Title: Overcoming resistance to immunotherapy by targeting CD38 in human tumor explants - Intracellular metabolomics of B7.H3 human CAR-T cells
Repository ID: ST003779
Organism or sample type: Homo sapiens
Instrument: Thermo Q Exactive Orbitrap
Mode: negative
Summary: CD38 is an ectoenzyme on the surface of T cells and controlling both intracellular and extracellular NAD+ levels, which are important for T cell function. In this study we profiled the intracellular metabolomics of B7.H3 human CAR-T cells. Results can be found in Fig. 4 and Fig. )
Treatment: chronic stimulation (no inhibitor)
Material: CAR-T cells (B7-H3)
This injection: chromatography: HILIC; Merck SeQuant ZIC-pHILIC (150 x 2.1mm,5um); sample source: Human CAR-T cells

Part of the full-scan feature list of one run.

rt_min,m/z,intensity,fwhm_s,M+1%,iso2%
2.20,123.056,2.4e6,14,-,-
2.20,173.083,2.4e6,3,-,-
2.20,172.062,2.3e6,3,-,-
2.20,184.062,2.2e6,3,-,-
2.20,187.062,2.0e6,5,-,-
2.20,225.089,2.0e6,3,-,-
2.20,135.067,2.0e6,3,-,-
2.20,216.088,1.9e6,3,-,-
2.20,179.057,1.9e6,3,-,-
2.20,177.078,1.9e6,5,-,-
2.20,201.078,1.8e6,5,-,-
2.20,214.073,1.8e6,3,-,-
2.20,144.056,1.7e6,5,-,-
2.20,105.045,1.6e6,5,-,-
2.20,108.020,1.6e6,5,-,-
2.20,228.088,1.6e6,5,-,-
2.20,119.025,1.6e6,5,-,-
2.20,146.072,1.6e6,3,-,-
2.20,185.027,1.6e6,14,15,-
2.20,160.051,1.5e6,3,-,-
2.20,149.046,1.5e6,3,-,-
2.20,185.083,1.5e6,5,-,-
2.22,121.040,3.1e6,5,-,-
2.22,177.030,2.8e6,14,10,-
2.26,136.059,5.9e6,5,-,-
2.26,391.081,1.5e6,8,19,-
2.28,407.076,1.7e6,9,15,-
2.35,135.056,9.4e7,25,8,-
2.35,151.051,1.6e7,24,8,-
2.35,94.980,1.6e7,6,-,-
2.35,121.040,4.0e6,8,-,-
2.35,107.061,2.4e6,24,6,-
2.35,167.046,1.6e6,17,-,-
2.41,237.051,1.0e7,25,11,-
2.41,475.110,3.8e6,24,24,-
2.41,121.040,3.8e6,5,7,-
2.41,150.043,1.7e6,24,6,-
2.43,149.035,3.2e6,24,9,-
2.43,253.046,2.6e6,23,13,-
2.43,112.985,1.8e6,12,-,-
2.45,136.059,6.5e6,5,-,-
2.45,199.006,1.9e6,14,8,6
2.51,91.022,5.1e6,5,-,-
2.57,94.980,1.8e7,13,-,-
2.59,171.012,2.7e6,13,9,5
2.74,371.059,1.8e6,15,20,5
2.74,129.019,1.6e6,21,6,-
2.84,211.072,2.5e6,14,10,-
2.84,181.061,2.0e6,29,9,-
2.84,144.030,1.8e6,19,6,-
2.86,139.007,1.8e6,14,4,4
2.92,128.035,2.4e6,10,6,-
2.94,94.980,1.9e7,22,-,-
2.96,100.040,4.9e6,9,4,-
3.03,227.019,3.3e6,13,9,-
3.03,209.056,3.2e6,37,-,-
3.03,121.040,2.5e6,19,-,-
3.11,121.029,1.2e7,14,7,-
3.13,195.041,1.7e6,17,8,-
3.19,353.048,1.4e7,15,20,4
3.25,259.045,6.0e6,15,10,2
3.27,111.008,1.3e7,9,6,1
3.27,83.014,1.7e6,10,4,-
3.29,94.980,1.8e7,13,-,-
3.42,94.980,1.9e7,8,-,-
3.42,193.061,2.3e6,25,10,-
3.52,94.980,1.9e7,6,-,-
3.52,183.066,3.0e6,12,9,-
3.54,106.041,5.7e6,5,-,-
3.54,107.036,4.5e6,5,-,-
3.54,132.056,2.8e6,5,-,-
3.54,145.052,2.4e6,5,-,-
3.54,121.052,1.8e6,5,-,-
3.56,94.980,1.9e7,7,-,-
3.71,229.035,4.7e6,24,-,-
3.75,211.072,3.7e6,17,10,-
3.77,145.014,1.8e6,34,-,-
3.79,129.019,2.0e7,10,6,1
3.79,101.024,2.9e6,10,4,-
3.79,111.008,2.8e6,12,6,-
3.81,154.014,1.7e6,15,7,-
3.85,99.008,2.2e6,13,4,-
3.91,107.036,3.5e6,6,-,-
3.91,132.056,2.0e6,6,-,-
4.02,124.059,2.7e6,12,-,-
4.02,169.061,2.2e6,35,-,-
4.04,127.003,2.1e6,19,6,-
4.04,76.970,1.6e6,137,-,-
4.06,94.980,2.1e7,8,-,-
4.10,153.067,3.1e7,30,8,1
4.10,245.029,2.4e6,20,11,-
4.14,227.067,2.0e6,29,-,-
4.14,230.066,1.7e6,15,11,-
4.16,123.056,4.4e7,32,7,-
4.16,511.130,1.1e7,25,22,6
4.18,121.040,8.3e6,32,7,-
4.18,183.077,4.0e6,35,-,-
4.22,255.061,1.9e7,34,11,-
4.23,111.008,3.2e6,21,-,-
4.29,178.050,2.1e6,23,10,-
4.29,154.998,1.8e6,19,8,-
4.31,151.051,2.6e6,72,9,-
4.31,75.008,2.0e6,21,-,-
4.37,135.056,9.4e6,39,-,-
4.39,141.067,2.2e6,16,7,-
4.41,94.980,2.2e7,49,-,-
4.41,76.970,1.7e6,106,-,-
4.43,208.028,1.9e6,22,6,5
4.49,307.112,2.4e6,60,-,-
4.54,543.109,6.5e6,13,23,6
4.64,175.024,2.2e7,23,7,1
4.64,287.040,1.6e7,26,12,2
4.64,243.050,5.1e6,23,10,-
4.64,509.077,3.8e6,21,22,-
4.64,73.029,3.6e6,29,4,-
4.64,227.019,2.1e6,23,10,-
4.64,477.051,1.9e6,21,19,-
4.64,151.003,1.7e6,21,-,-
4.66,110.975,3.1e6,15,-,-
4.66,115.003,2.3e6,26,5,-
4.70,129.019,9.2e6,19,5,1
4.70,107.036,8.4e6,5,-,-
4.70,106.041,5.3e6,5,-,-
4.70,145.052,4.3e6,5,-,-
4.70,132.056,4.2e6,5,-,-
4.70,121.052,3.3e6,5,-,-
4.70,172.957,3.1e6,5,-,-
4.70,109.040,2.7e6,12,5,-
4.70,163.062,2.5e6,5,-,-
4.70,171.067,2.5e6,5,-,-
4.70,131.036,2.3e6,5,-,-
4.70,148.051,2.3e6,5,-,-
4.70,157.052,1.8e6,5,-,-
4.70,159.067,1.7e6,5,-,-
4.70,122.036,1.7e6,5,-,-
4.70,175.062,1.7e6,5,-,-
4.70,136.051,1.6e6,5,-,-
4.70,118.041,1.6e6,5,-,-
4.70,232.924,1.5e6,5,-,-
4.74,399.023,2.2e6,15,-,-
4.78,106.041,4.0e6,5,-,-
4.78,145.052,3.0e6,5,-,-
4.78,132.056,2.5e6,5,-,-
4.78,121.052,2.1e6,5,-,-
4.78,171.067,1.7e6,5,-,-
4.91,174.098,2.0e7,16,-,-
4.91,164.071,5.3e6,16,9,-
4.91,173.095,1.5e6,16,-,-
4.97,94.980,1.9e7,5,-,-
5.01,145.052,1.6e6,7,-,-
5.01,132.056,1.5e6,7,-,-
5.14,107.036,4.5e6,5,-,-
5.14,106.041,3.8e6,5,-,-
5.14,132.056,2.3e6,5,-,-
5.14,145.052,1.8e6,5,-,-
5.20,94.980,2.0e7,13,-,-
5.22,146.045,3.0e6,56,-,-
5.24,94.980,1.8e7,7,-,-
5.24,91.040,4.2e6,13,3,-
5.28,229.082,5.0e6,31,10,-
5.28,200.056,2.9e6,16,10,-
5.34,259.045,2.9e6,43,12,-
5.36,171.077,4.4e6,15,8,-
5.40,359.061,2.5e6,36,17,4
5.42,251.003,3.6e6,14,3,4
5.42,302.068,1.9e6,14,14,-
5.43,303.052,9.0e6,9,11,-
5.43,302.056,2.2e6,9,-,-
5.45,147.030,2.3e7,14,5,-
5.45,107.036,3.5e6,5,-,-
5.45,132.056,1.7e6,5,-,-
5.53,137.104,1.6e7,16,-,-
5.53,130.087,1.5e7,17,7,-
5.55,166.054,2.0e6,12,-,-
5.55,245.047,1.7e6,13,-,-
5.63,94.980,1.8e7,20,0,-
5.63,89.024,6.2e6,17,-,-
5.63,166.054,1.9e6,8,-,-
5.63,106.041,1.7e6,5,-,-
5.76,245.030,2.6e6,40,10,2
5.78,166.054,1.7e6,5,-,-
5.82,172.957,2.5e6,41,-,-
5.88,305.051,1.1e7,54,12,2
5.88,94.980,1.0e7,7,-,-
6.06,89.024,6.3e6,25,-,-
6.29,337.041,1.9e6,33,14,-
6.31,129.019,4.4e6,66,-,-
6.31,191.019,3.0e6,37,7,-
6.31,145.014,3.0e6,48,5,-
6.31,187.041,2.0e6,19,7,-
6.35,154.057,3.0e6,20,-,-
6.43,89.024,5.1e6,18,-,-
6.70,111.008,2.3e6,29,-,-
6.84,365.036,4.0e6,42,-,-
7.00,141.017,2.4e6,34,5,-
7.03,171.077,4.1e6,9,9,-
7.03,87.008,1.8e6,3,10,-
7.05,128.035,7.1e7,7,5,1
7.05,323.061,3.0e6,9,12,5
7.07,173.009,6.1e7,15,7,1
7.07,147.029,2.5e7,7,5,1
7.07,153.066,8.7e6,7,8,-
7.07,87.008,5.8e6,6,3,-
7.07,111.008,5.8e6,14,6,-
7.07,150.067,4.6e6,8,7,-
7.07,152.082,4.3e6,8,8,-
7.07,165.066,3.7e6,8,10,-
7.07,273.072,3.1e6,8,11,-
7.07,231.050,2.9e6,12,11,-
7.07,135.056,2.4e6,8,9,-
7.07,246.061,1.9e6,7,12,-
7.07,201.040,1.8e6,10,10,-
7.07,146.045,1.8e6,7,-,-
7.07,151.051,1.8e6,9,-,-
7.07,109.040,1.7e6,8,-,-
7.09,119.035,3.0e6,8,5,-
7.09,291.035,2.3e6,14,13,-
7.09,89.024,2.1e6,13,-,-
7.09,286.056,1.5e6,9,-,-
7.09,305.051,1.5e6,8,14,-
7.11,172.025,7.3e6,9,6,-
7.11,101.024,3.4e6,13,4,-
7.11,187.024,3.3e6,8,9,-
7.11,124.988,1.8e6,8,-,-
7.11,383.046,1.7e6,12,13,-
7.11,142.998,1.6e6,9,-,-
7.13,277.056,2.3e6,10,11,-
7.13,335.061,2.3e6,14,14,-
7.13,142.014,1.5e6,9,-,-
7.17,75.008,5.7e6,8,3,-
7.17,159.010,3.2e6,7,5,-
7.19,200.020,1.2e7,9,-,-
7.19,122.085,8.4e6,12,-,-
7.19,116.071,4.2e6,12,5,-
7.19,275.040,3.3e6,13,11,-
7.19,175.024,2.5e6,12,8,-
7.21,229.082,3.4e6,10,9,-
7.21,249.061,1.7e6,43,11,6
7.23,94.980,1.1e7,8,-,-
7.23,161.009,2.0e6,9,6,-
7.23,304.067,1.6e6,10,13,-
7.27,151.026,1.8e6,9,5,-
7.32,233.030,1.3e7,12,9,2
7.32,115.003,1.1e7,9,4,-
7.32,181.025,7.2e6,15,7,-
7.32,86.025,1.5e6,14,-,-
7.36,191.019,1.5e7,13,7,1
7.36,129.019,1.0e7,13,6,1
7.36,294.993,2.9e6,12,5,3
7.38,120.070,5.2e6,13,-,-
7.38,114.056,4.0e6,13,6,-
7.40,372.970,2.7e6,15,13,6
7.48,255.062,1.5e7,13,11,2
7.48,153.067,4.4e6,13,7,-
7.48,183.077,3.6e6,13,8,-
7.50,305.051,8.4e6,15,12,3
7.52,245.077,2.6e6,14,11,-
7.52,201.088,1.6e6,23,10,-
7.54,275.040,2.3e6,30,11,-
7.56,215.019,2.5e6,13,9,-
7.59,261.061,2.8e7,20,11,2
7.59,171.029,4.9e6,20,8,-
7.59,180.066,4.0e6,13,11,-
7.59,365.035,1.9e6,20,13,-
7.59,443.012,1.5e6,20,20,-
7.61,190.093,1.2e7,12,-,-
7.61,105.019,1.2e7,5,-,-
7.61,217.035,2.7e6,14,7,-
7.61,166.054,1.5e6,85,6,-
7.61,259.045,1.5e6,53,-,-
7.63,172.957,2.3e6,78,-,-
7.65,375.073,5.7e6,10,15,2
7.67,105.019,1.6e7,9,3,1
7.67,219.031,7.6e6,10,6,2
7.67,214.035,4.6e6,16,9,-
7.67,233.047,1.7e6,10,10,-
7.67,119.035,1.5e6,21,-,-
7.69,218.035,1.8e6,10,5,27
7.69,208.992,1.8e6,14,-,-
7.69,286.970,1.6e6,14,-,-
7.86,187.024,2.3e6,16,9,-
7.86,233.030,2.2e6,14,-,-
7.88,469.100,3.6e6,16,18,5
7.92,381.078,1.8e6,23,-,-
7.94,190.035,1.9e7,30,-,-
7.98,128.007,3.4e6,6,16,-
7.98,403.060,2.1e6,27,-,-
8.02,170.993,5.3e7,16,7,1
8.02,130.014,1.4e7,32,-,-
8.02,272.088,4.3e6,20,11,-
8.04,127.003,6.2e7,15,6,1
8.08,327.046,5.2e6,10,13,-
8.08,153.067,1.7e6,10,-,-
8.08,255.062,1.5e6,13,11,-
8.14,409.024,1.5e6,25,16,-
8.23,344.975,2.3e6,13,12,6
8.23,362.053,2.1e6,10,13,-
8.25,133.014,1.7e6,13,-,-
8.27,363.037,1.9e6,13,18,-
8.27,362.986,1.7e6,13,15,6
8.29,345.026,2.6e6,13,12,-
8.35,201.051,6.6e6,10,8,-
8.35,166.043,1.5e6,3,-,-
8.37,135.029,4.1e7,3,-,-
8.37,94.980,1.8e7,15,-,-
8.41,245.042,3.6e6,10,7,-
8.42,337.057,4.3e7,14,12,3
8.42,336.061,1.0e7,14,-,-
8.42,338.076,3.0e6,8,-,-
8.42,135.023,1.6e6,6,-,-
8.44,165.040,1.6e8,12,6,1
8.44,309.062,6.7e7,10,10,3
8.44,308.066,1.6e7,10,-,-
8.44,339.073,1.0e7,9,10,2
8.44,329.072,2.6e6,13,11,12
8.44,351.054,1.7e6,9,-,-
8.46,349.038,2.8e6,14,-,-
8.46,313.022,1.8e6,8,-,-
8.48,135.030,3.7e8,12,0,1
8.48,136.033,1.5e7,12,-,-
8.48,96.969,9.6e6,5,-,-
8.48,75.008,2.6e6,13,-,-
8.48,321.043,2.1e6,10,-,-
8.48,341.017,2.0e6,10,-,-
8.50,278.056,4.5e7,10,-,-
8.50,197.807,3.5e6,7,-,-
8.50,195.810,2.4e6,7,-,-
8.50,271.066,2.0e6,7,-,-
8.50,199.804,1.9e6,7,-,-
8.52,279.052,1.8e8,10,9,2
8.52,103.003,4.3e7,16,3,1
8.52,299.061,2.8e6,9,-,-
8.54,307.047,2.1e8,13,10,2
8.54,163.024,1.9e8,16,6,1
8.54,306.051,5.5e7,12,-,-
8.54,263.057,7.9e6,10,10,-
8.54,327.056,5.9e6,14,14,-
8.54,134.894,2.6e6,12,-,-
8.54,262.061,1.9e6,10,-,-
8.56,335.042,1.1e8,18,11,2
8.56,334.046,2.9e7,17,-,-
8.56,291.052,2.4e6,10,17,-
8.58,94.980,1.2e7,10,-,-
8.58,115.003,6.8e6,5,-,-
8.58,242.066,4.8e6,12,10,-
8.58,202.035,3.7e6,10,-,-
8.58,355.051,1.6e6,9,-,-
8.60,173.009,3.1e7,8,7,1
8.60,239.003,6.7e6,13,-,-
8.60,129.019,4.8e6,6,-,-
8.60,269.013,2.9e6,17,-,-
8.60,133.014,2.5e6,12,-,-
8.60,316.980,2.2e6,6,-,-
8.60,238.007,1.8e6,6,-,-
8.60,189.040,1.6e6,13,-,-
8.60,362.986,1.6e6,7,-,-
8.62,266.998,7.9e6,7,-,-
8.62,219.050,5.8e6,23,-,-
8.62,145.007,4.5e6,6,-,-
8.62,362.053,3.9e6,8,12,-
8.62,309.045,3.8e6,8,-,-
8.62,217.035,2.8e6,8,-,-
8.62,334.058,2.8e6,6,-,-
8.62,351.073,2.8e6,8,-,-
8.62,344.975,2.7e6,7,-,-
8.62,266.001,2.0e6,7,-,-
8.62,351.037,1.9e6,10,-,-
8.62,200.020,1.8e6,7,-,-
8.62,330.918,1.8e6,18,-,-
8.62,289.036,1.7e6,8,-,-
8.64,245.077,2.4e6,9,14,-
8.64,317.031,1.7e6,10,-,-
8.65,145.007,7.9e6,7,-,-
8.65,145.019,5.7e6,13,-,-
8.65,189.051,4.2e6,16,8,-
8.65,144.966,2.3e6,8,-,-
8.65,294.009,2.2e6,10,-,-
8.65,261.072,1.9e6,13,14,-
8.67,180.990,1.2e7,10,6,35
8.67,87.008,6.9e6,8,-,-
8.67,144.006,5.1e6,12,-,-
8.67,88.004,3.6e6,7,-,-
8.67,196.985,3.4e6,10,-,-
8.67,291.035,2.1e6,6,-,-
8.69,145.014,1.1e9,12,6,1
8.69,190.035,5.8e7,13,7,1
8.69,115.003,3.2e7,12,4,1
8.69,214.996,1.6e7,12,6,33
8.69,88.040,4.4e6,15,-,-
8.69,320.062,3.3e6,14,13,-
8.69,222.991,2.8e6,12,-,-
8.71,99.008,3.9e6,22,6,-
8.71,160.025,3.9e6,14,-,-
8.71,71.014,3.5e6,12,-,-
8.73,92.928,5.8e6,18,-,-
8.75,96.969,2.8e7,12,-,-
8.75,94.925,3.7e6,18,-,-
8.75,105.019,2.9e6,14,-,-
8.77,252.941,1.7e6,9,-,-
8.79,286.911,3.7e6,10,-,-
